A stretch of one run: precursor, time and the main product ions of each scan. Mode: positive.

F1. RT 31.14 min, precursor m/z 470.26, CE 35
m/z: 231.09 232.09 248.28 249.00 250.15 303.86 304.94 327.32 328.10 346.11 363.02 363.96 383.21 427.32 429.36 430.16 453.30 454.20
int: 0.175 0.126 0.129 0.325 0.107 0.139 0.316 0.095 0.153 0.154 0.616 1.000 0.100 0.202 0.094 0.093 0.316 0.096

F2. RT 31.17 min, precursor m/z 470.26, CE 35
m/z: 204.96 231.01 247.83 248.98 283.22 285.14 303.22 303.91 309.22 321.11 327.09 345.07 362.05 362.83 396.86 451.18 452.28 453.14
int: 0.047 0.246 0.063 0.312 0.046 0.037 0.193 0.320 0.060 0.041 0.312 0.434 0.105 1.000 0.050 0.066 0.057 0.035

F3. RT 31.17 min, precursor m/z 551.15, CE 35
m/z: 245.17 275.14 283.21 285.15 301.19 303.14 345.15 533.17
int: 0.039 0.113 0.052 0.688 0.042 1.000 0.089 0.282

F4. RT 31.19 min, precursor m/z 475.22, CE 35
m/z: 213.09 214.07 287.10 343.26 373.30 387.20 401.20 417.24
int: 0.062 0.115 1.000 0.218 0.067 0.143 0.045 0.673

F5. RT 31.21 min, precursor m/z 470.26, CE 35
m/z: 204.90 231.03 247.43 248.21 249.00 283.23 303.26 303.98 309.14 321.11 327.08 345.04 346.21 362.76 378.91 382.05 397.17 452.49
int: 0.100 0.335 0.072 0.053 0.384 0.057 0.339 0.384 0.092 0.061 0.435 0.776 0.045 1.000 0.077 0.047 0.067 0.049

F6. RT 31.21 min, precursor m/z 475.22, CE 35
m/z: 213.18 214.07 287.16 343.18 373.30 387.29 401.28 417.26
int: 0.095 0.124 1.000 0.289 0.087 0.162 0.033 0.631

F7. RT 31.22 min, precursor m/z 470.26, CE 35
m/z: 231.00 232.03 249.06 250.04 283.24 303.08 304.11 305.07 309.04 310.20 327.16 328.16 345.32 346.26 362.97 364.01 427.23 453.30
int: 0.303 0.274 0.469 0.252 0.141 0.213 0.811 0.494 0.115 0.109 0.276 0.648 0.753 0.827 0.536 1.000 0.117 0.270

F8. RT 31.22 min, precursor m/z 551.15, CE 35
m/z: 245.25 275.17 285.21 301.29 303.14 345.20 507.32 515.20 533.22
int: 0.043 0.073 0.610 0.036 1.000 0.092 0.069 0.042 0.254

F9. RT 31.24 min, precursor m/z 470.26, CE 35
m/z: 143.03 199.17 201.06 205.01 231.07 248.07 248.98 285.07 303.29 303.97 305.00 309.25 321.10 327.02 345.10 346.09 362.84 397.01
int: 0.050 0.053 0.053 0.088 0.300 0.114 0.438 0.060 0.325 0.487 0.072 0.079 0.053 0.430 0.937 0.076 1.000 0.090

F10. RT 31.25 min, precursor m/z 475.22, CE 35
m/z: 213.09 214.09 287.10 343.20 344.04 373.35 387.24 401.25 417.24
int: 0.061 0.110 1.000 0.262 0.035 0.093 0.147 0.030 0.597

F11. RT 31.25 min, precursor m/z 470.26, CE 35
m/z: 205.99 231.04 232.18 247.76 248.92 250.07 303.39 304.21 305.06 310.20 321.00 327.03 328.15 345.04 346.20 362.91 363.94 379.89
int: 0.083 0.252 0.123 0.097 0.491 0.259 0.270 0.584 0.383 0.165 0.087 0.185 0.382 0.402 1.000 0.478 0.840 0.093

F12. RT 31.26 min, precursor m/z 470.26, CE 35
m/z: 204.85 230.93 233.11 248.92 250.07 251.00 304.09 305.26 305.96 327.03 329.21 345.05 346.40 347.08 363.70 364.73 398.90 426.94
int: 0.168 0.091 0.264 0.216 0.214 0.418 0.107 0.344 0.547 0.193 0.331 0.479 0.240 0.659 0.099 1.000 0.094 0.100

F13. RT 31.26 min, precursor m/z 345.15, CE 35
m/z: 125.19 163.11 181.16 187.10 205.11 223.19 241.18 283.15 291.13 309.20 327.06
int: 0.086 0.040 0.059 0.045 0.131 0.125 0.065 0.156 0.086 0.521 1.000

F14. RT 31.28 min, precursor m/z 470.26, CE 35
m/z: 199.13 205.03 231.05 248.08 249.10 282.20 303.26 303.96 309.17 321.17 327.09 345.04 362.17 362.85 363.86 379.03 396.96 452.70
int: 0.051 0.101 0.375 0.090 0.483 0.056 0.360 0.524 0.120 0.050 0.479 1.000 0.091 0.955 0.054 0.053 0.086 0.064

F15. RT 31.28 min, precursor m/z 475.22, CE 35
m/z: 213.21 214.08 287.11 343.27 373.27 387.31 417.24
int: 0.082 0.122 1.000 0.275 0.088 0.134 0.615

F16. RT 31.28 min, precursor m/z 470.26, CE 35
m/z: 231.08 231.95 247.92 248.99 249.95 284.28 303.13 304.00 304.91 310.26 327.00 328.13 344.64 345.42 346.13 362.89 363.87 397.13
int: 0.303 0.160 0.107 0.518 0.292 0.099 0.141 0.676 0.448 0.167 0.269 0.561 0.142 0.597 1.000 0.651 0.827 0.095

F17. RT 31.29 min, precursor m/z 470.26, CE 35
m/z: 204.81 230.96 233.05 249.05 250.11 251.01 305.22 306.06 326.99 329.17 345.08 346.22 347.11 362.79 364.14 364.96 398.82 427.08
int: 0.144 0.145 0.288 0.151 0.169 0.462 0.390 0.472 0.280 0.381 0.492 0.158 0.732 0.124 0.261 1.000 0.162 0.129

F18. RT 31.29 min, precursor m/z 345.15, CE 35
m/z: 125.11 163.21 181.23 187.23 205.23 223.17 241.15 283.17 291.19 309.17 327.11
int: 0.101 0.038 0.044 0.051 0.133 0.131 0.093 0.166 0.097 0.519 1.000

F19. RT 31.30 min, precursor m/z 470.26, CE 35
m/z: 142.99 204.92 231.06 248.84 282.18 285.23 303.23 303.97 304.85 309.23 321.10 327.13 344.44 345.07 362.75 378.87 382.08 396.84
int: 0.049 0.136 0.331 0.467 0.062 0.046 0.379 0.492 0.048 0.096 0.055 0.410 0.090 0.958 1.000 0.054 0.050 0.100

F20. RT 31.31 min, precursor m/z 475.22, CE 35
m/z: 213.14 214.15 287.10 343.20 344.17 373.35 387.34 401.28 417.25
int: 0.069 0.119 1.000 0.271 0.030 0.088 0.118 0.031 0.577

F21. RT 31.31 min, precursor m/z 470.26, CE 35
m/z: 230.98 232.14 248.08 249.04 250.00 283.17 303.30 304.23 305.00 310.32 326.99 328.15 345.05 346.20 363.17 363.99 397.89 453.60
int: 0.245 0.194 0.127 0.445 0.299 0.096 0.248 0.580 0.333 0.166 0.219 0.512 0.350 1.000 0.560 0.671 0.084 0.110

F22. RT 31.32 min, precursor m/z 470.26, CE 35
m/z: 230.96 233.01 249.22 251.00 303.98 305.20 306.00 326.95 329.17 345.03 346.21 347.15 362.86 364.18 364.86 398.98 427.04 444.09
int: 0.139 0.411 0.174 0.573 0.145 0.497 0.687 0.330 0.369 0.569 0.176 0.777 0.174 0.305 1.000 0.158 0.342 0.139

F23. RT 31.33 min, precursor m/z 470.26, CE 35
m/z: 201.15 204.94 231.08 247.19 248.21 249.05 282.15 283.23 303.32 304.03 309.32 320.96 327.05 345.00 362.30 362.92 379.08 396.82
int: 0.056 0.090 0.309 0.058 0.125 0.411 0.056 0.071 0.339 0.477 0.084 0.080 0.416 1.000 0.159 0.758 0.095 0.099

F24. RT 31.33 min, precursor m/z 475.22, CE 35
m/z: 213.09 214.05 287.16 343.21 344.20 373.37 387.20 417.30
int: 0.061 0.132 1.000 0.250 0.031 0.096 0.116 0.582

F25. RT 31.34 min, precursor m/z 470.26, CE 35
m/z: 213.11 231.06 232.04 248.06 248.99 249.98 303.37 304.10 304.87 310.11 326.96 328.17 345.06 346.06 362.16 362.80 363.76 453.67
int: 0.083 0.250 0.205 0.078 0.490 0.318 0.248 0.389 0.523 0.100 0.162 0.500 0.492 1.000 0.073 0.250 0.932 0.074

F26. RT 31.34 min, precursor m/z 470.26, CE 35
m/z: 204.93 233.01 249.12 249.91 251.13 304.26 305.11 305.87 311.29 327.06 329.18 345.16 346.31 347.06 364.08 364.99 399.03 427.06
int: 0.121 0.314 0.143 0.202 0.428 0.170 0.357 0.647 0.123 0.232 0.458 0.388 0.156 0.756 0.346 1.000 0.126 0.132

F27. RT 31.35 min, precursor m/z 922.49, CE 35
m/z: 433.37 434.53 473.60 497.26 583.49 603.54 760.33 761.76 763.53 790.38 818.43 826.43 846.79 861.10 878.57 879.67 901.99 904.66
int: 0.445 0.274 0.392 0.226 0.254 0.118 0.258 0.469 0.415 0.353 0.601 0.188 0.175 0.776 1.000 0.479 0.344 0.300

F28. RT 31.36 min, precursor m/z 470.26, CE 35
m/z: 199.11 204.85 213.03 230.98 247.92 249.01 283.28 284.96 303.29 304.01 304.99 309.18 327.13 345.00 362.78 379.05 382.17 396.92
int: 0.057 0.106 0.043 0.274 0.065 0.450 0.045 0.045 0.343 0.385 0.055 0.107 0.399 0.879 1.000 0.060 0.043 0.087

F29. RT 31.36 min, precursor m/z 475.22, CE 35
m/z: 213.10 214.05 287.10 343.16 344.05 373.27 387.30 401.28 417.22
int: 0.060 0.128 1.000 0.281 0.036 0.086 0.154 0.033 0.631

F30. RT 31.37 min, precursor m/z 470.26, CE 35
m/z: 204.94 231.06 232.08 248.91 250.03 283.12 284.09 303.25 304.06 305.01 310.31 327.11 328.13 345.03 346.12 362.96 364.02 397.93
int: 0.142 0.247 0.252 0.519 0.308 0.100 0.082 0.193 0.622 0.394 0.147 0.183 0.418 0.400 1.000 0.493 0.801 0.157

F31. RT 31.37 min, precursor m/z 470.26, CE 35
m/z: 204.82 233.02 249.00 250.01 251.07 303.95 305.24 306.08 327.07 329.20 345.11 346.48 347.14 363.16 364.23 364.98 398.85 427.02
int: 0.136 0.348 0.204 0.261 0.577 0.150 0.437 0.601 0.406 0.415 0.429 0.305 0.626 0.155 0.325 1.000 0.180 0.135

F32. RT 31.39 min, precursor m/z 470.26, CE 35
m/z: 204.90 230.98 248.08 249.00 282.29 283.17 303.24 303.98 304.95 309.29 320.92 327.14 345.02 362.28 362.91 378.79 382.06 396.89
int: 0.140 0.306 0.116 0.434 0.051 0.080 0.426 0.460 0.055 0.126 0.072 0.360 1.000 0.179 0.854 0.081 0.050 0.110

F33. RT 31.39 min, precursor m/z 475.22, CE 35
m/z: 213.17 214.18 287.09 343.17 344.08 373.27 387.29 401.19 417.25
int: 0.084 0.109 1.000 0.260 0.040 0.090 0.137 0.038 0.633

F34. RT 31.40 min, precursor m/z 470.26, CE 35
m/z: 205.04 231.03 232.03 248.88 250.11 303.28 304.11 304.94 310.19 321.10 327.27 328.06 345.03 346.06 363.00 364.02 397.97 453.40
int: 0.117 0.274 0.262 0.548 0.272 0.274 0.440 0.513 0.175 0.105 0.330 0.419 0.468 0.867 0.436 1.000 0.144 0.114

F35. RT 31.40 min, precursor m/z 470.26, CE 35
m/z: 204.91 230.95 233.06 249.13 249.95 251.01 303.31 304.38 305.20 306.02 311.07 327.07 329.23 345.03 346.14 347.03 363.87 364.88
int: 0.135 0.132 0.235 0.156 0.141 0.534 0.130 0.142 0.337 0.652 0.123 0.221 0.286 0.436 0.181 0.739 0.215 1.000

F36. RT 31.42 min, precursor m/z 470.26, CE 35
m/z: 199.18 200.96 204.84 213.09 231.10 248.39 249.03 283.17 303.29 303.97 304.92 309.20 320.97 327.06 345.05 362.76 379.13 396.89
int: 0.065 0.059 0.110 0.046 0.324 0.203 0.370 0.051 0.315 0.468 0.052 0.122 0.070 0.379 1.000 0.927 0.056 0.111

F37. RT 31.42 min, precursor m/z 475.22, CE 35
m/z: 213.07 214.07 287.12 343.21 344.07 373.27 387.21 401.27 417.29
int: 0.070 0.139 1.000 0.274 0.030 0.103 0.144 0.044 0.625

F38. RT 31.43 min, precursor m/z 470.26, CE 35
m/z: 231.09 232.18 247.88 248.91 250.03 283.23 303.15 303.96 304.94 310.22 327.05 328.06 345.31 346.25 362.41 363.08 363.83 453.48
int: 0.333 0.215 0.122 0.550 0.356 0.139 0.201 0.554 0.630 0.198 0.220 0.613 0.634 0.989 0.239 0.379 1.000 0.141

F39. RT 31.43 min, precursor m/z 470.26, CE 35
m/z: 204.86 230.98 233.17 249.14 250.09 251.15 304.98 305.85 311.09 327.10 329.11 345.06 346.54 347.23 362.83 363.85 364.76 454.24
int: 0.111 0.154 0.278 0.197 0.196 0.385 0.281 0.615 0.136 0.228 0.334 0.398 0.223 0.546 0.108 0.139 1.000 0.170

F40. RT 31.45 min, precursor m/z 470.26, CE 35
m/z: 201.11 205.01 231.01 247.13 248.07 249.08 282.17 283.34 303.29 303.97 309.27 320.99 327.04 345.08 362.27 362.92 378.88 396.93
int: 0.063 0.097 0.321 0.056 0.089 0.468 0.059 0.047 0.358 0.546 0.078 0.092 0.402 1.000 0.207 0.839 0.097 0.130

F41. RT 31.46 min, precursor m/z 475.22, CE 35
m/z: 213.08 214.11 287.08 343.15 344.11 373.35 387.15 401.28 417.30
int: 0.065 0.135 1.000 0.249 0.048 0.099 0.125 0.033 0.643

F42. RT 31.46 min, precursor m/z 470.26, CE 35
m/z: 231.06 232.10 247.94 249.10 250.11 283.28 284.44 303.84 304.85 310.26 327.39 328.06 345.17 346.16 362.86 363.99 398.09 453.27
int: 0.155 0.261 0.146 0.459 0.354 0.180 0.132 0.576 0.594 0.114 0.194 0.412 0.440 1.000 0.450 0.920 0.123 0.379

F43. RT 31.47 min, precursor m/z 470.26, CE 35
m/z: 231.21 233.21 249.06 249.90 251.05 304.17 305.17 305.90 327.17 328.49 329.23 345.15 346.33 347.10 364.25 364.95 398.83 454.31
int: 0.126 0.130 0.157 0.215 0.434 0.203 0.226 0.512 0.180 0.198 0.196 0.368 0.134 0.648 0.171 1.000 0.125 0.249

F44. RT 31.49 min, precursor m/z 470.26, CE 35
m/z: 201.09 205.04 230.98 248.00 249.08 282.07 303.31 304.06 309.21 321.13 327.07 345.03 362.25 362.89 378.92 396.97 451.26 453.15
int: 0.057 0.090 0.303 0.129 0.574 0.056 0.416 0.446 0.094 0.080 0.484 1.000 0.173 0.889 0.116 0.100 0.057 0.062

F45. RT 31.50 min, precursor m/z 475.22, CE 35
m/z: 213.08 214.13 287.15 343.24 373.37 387.30 401.25 417.28
int: 0.086 0.127 1.000 0.266 0.104 0.137 0.033 0.703

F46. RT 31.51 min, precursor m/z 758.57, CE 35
m/z: 358.82 502.77 525.47 590.20 596.23 597.65 615.46 617.75 666.89 671.41 694.49 695.53 712.85 714.39 715.43 738.41 740.05 741.50
int: 0.167 0.297 0.144 0.137 0.152 0.289 0.135 0.161 0.298 0.305 0.154 0.203 0.382 1.000 0.657 0.131 0.750 0.363

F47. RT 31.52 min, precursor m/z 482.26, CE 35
m/z: 216.94 231.10 249.17 316.96 319.13 335.07 359.14 376.89 428.91 446.31 447.02 450.34 464.04 464.81
int: 0.160 0.100 0.031 0.062 0.030 0.238 0.048 0.088 0.085 0.111 0.691 0.040 0.188 1.000

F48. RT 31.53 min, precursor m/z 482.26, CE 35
m/z: 216.94 231.07 248.91 335.03 359.04 376.96 428.93 446.80 464.08 464.85
int: 0.144 0.060 0.050 0.049 0.076 0.096 0.075 0.939 0.216 1.000

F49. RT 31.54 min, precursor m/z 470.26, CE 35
m/z: 199.13 201.14 204.98 231.13 247.98 249.00 283.16 303.74 309.16 327.04 345.06 362.22 362.91 378.84 382.14 396.68 452.27 453.04
int: 0.059 0.068 0.091 0.380 0.126 0.479 0.064 0.674 0.151 0.437 1.000 0.166 0.790 0.099 0.108 0.082 0.098 0.069

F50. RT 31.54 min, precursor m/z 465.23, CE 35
m/z: 171.24 172.33 216.90 231.15 248.79 351.36 365.40 383.29 384.32 401.23 415.37 419.23 421.38 433.11 441.11 445.31 447.02 448.07
int: 0.412 0.125 0.080 0.065 0.088 0.074 0.082 0.141 0.080 0.072 0.091 0.069 0.116 0.097 0.075 0.143 1.000 0.074

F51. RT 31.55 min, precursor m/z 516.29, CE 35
m/z: 184.31 230.93 248.93 304.66 305.30 316.87 323.02 334.97 430.24 435.01 442.39 443.01 453.17 471.45 493.89 495.21 497.93 498.83
int: 0.057 0.084 0.272 0.039 0.113 0.045 0.052 0.045 0.042 0.063 0.105 0.869 0.034 0.040 0.035 0.046 0.168 1.000

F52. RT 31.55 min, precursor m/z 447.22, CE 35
m/z: 171.27 214.00 217.03 231.19 341.02 358.94 361.14 383.40 387.30 389.31 391.38 401.26 402.36 403.38 415.18 426.80 429.09 438.41
int: 0.144 0.221 0.177 1.000 0.229 0.244 0.147 0.167 0.129 0.244 0.181 0.154 0.121 0.182 0.120 0.122 0.782 0.120

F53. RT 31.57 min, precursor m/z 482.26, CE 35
m/z: 217.15 231.15 249.09 359.01 376.92 428.89 446.29 446.99 464.03 464.82
int: 0.112 0.053 0.040 0.072 0.099 0.085 0.168 0.712 0.158 1.000

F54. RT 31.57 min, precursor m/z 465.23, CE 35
m/z: 171.22 172.36 216.88 230.94 249.14 382.13 383.46 386.34 403.12 407.33 415.52 419.08 421.44 429.08 443.16 445.46 446.73 447.38
int: 0.468 0.162 0.193 0.127 0.098 0.085 0.338 0.087 0.094 0.132 0.149 0.087 0.146 0.228 0.103 0.102 1.000 0.409

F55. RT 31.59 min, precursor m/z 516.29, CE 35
m/z: 184.12 230.95 248.49 249.13 305.19 316.90 322.80 335.00 434.42 435.33 442.89 471.46 472.34 497.55 498.70
int: 0.250 0.051 0.037 0.243 0.135 0.040 0.065 0.053 0.062 0.044 1.000 0.031 0.034 0.143 0.882

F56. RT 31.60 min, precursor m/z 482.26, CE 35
m/z: 216.98 231.03 249.12 359.19 376.95 428.96 446.36 446.97 464.02 464.81
int: 0.120 0.060 0.047 0.057 0.095 0.082 0.170 0.682 0.152 1.000

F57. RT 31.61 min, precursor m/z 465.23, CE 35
m/z: 171.16 172.22 213.05 216.79 231.01 359.01 383.18 391.22 400.22 407.25 421.15 429.26 433.32 441.05 445.50 446.51 447.11 456.17
int: 0.470 0.182 0.086 0.096 0.101 0.127 0.473 0.122 0.117 0.166 0.198 0.125 0.094 0.150 0.151 0.388 1.000 0.109

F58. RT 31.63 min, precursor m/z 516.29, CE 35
m/z: 184.10 231.04 248.22 248.99 305.12 322.74 430.27 434.72 435.69 442.40 443.03 453.40 455.34 471.42 472.31 497.25 498.26 498.88
int: 0.508 0.111 0.052 0.332 0.169 0.079 0.061 0.403 0.068 0.158 0.854 0.051 0.050 0.059 0.101 0.130 0.579 1.000

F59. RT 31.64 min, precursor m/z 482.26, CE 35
m/z: 216.97 231.09 249.00 359.14 376.75 428.90 446.29 446.95 464.01 464.80
int: 0.119 0.065 0.044 0.054 0.124 0.075 0.117 0.735 0.154 1.000

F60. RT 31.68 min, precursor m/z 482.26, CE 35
m/z: 216.88 231.03 248.82 359.15 376.84 428.99 446.27 446.95 463.02 464.14 464.86
int: 0.124 0.064 0.050 0.055 0.132 0.061 0.107 0.714 0.041 0.238 1.000

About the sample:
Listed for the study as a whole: Medicago truncatula, blank sample
Mass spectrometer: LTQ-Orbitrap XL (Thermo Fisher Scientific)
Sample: cultivar: Jemalong A17; treatment: 18O-labeled; organism: Medicago truncatula; tissue: shoot
Dataset: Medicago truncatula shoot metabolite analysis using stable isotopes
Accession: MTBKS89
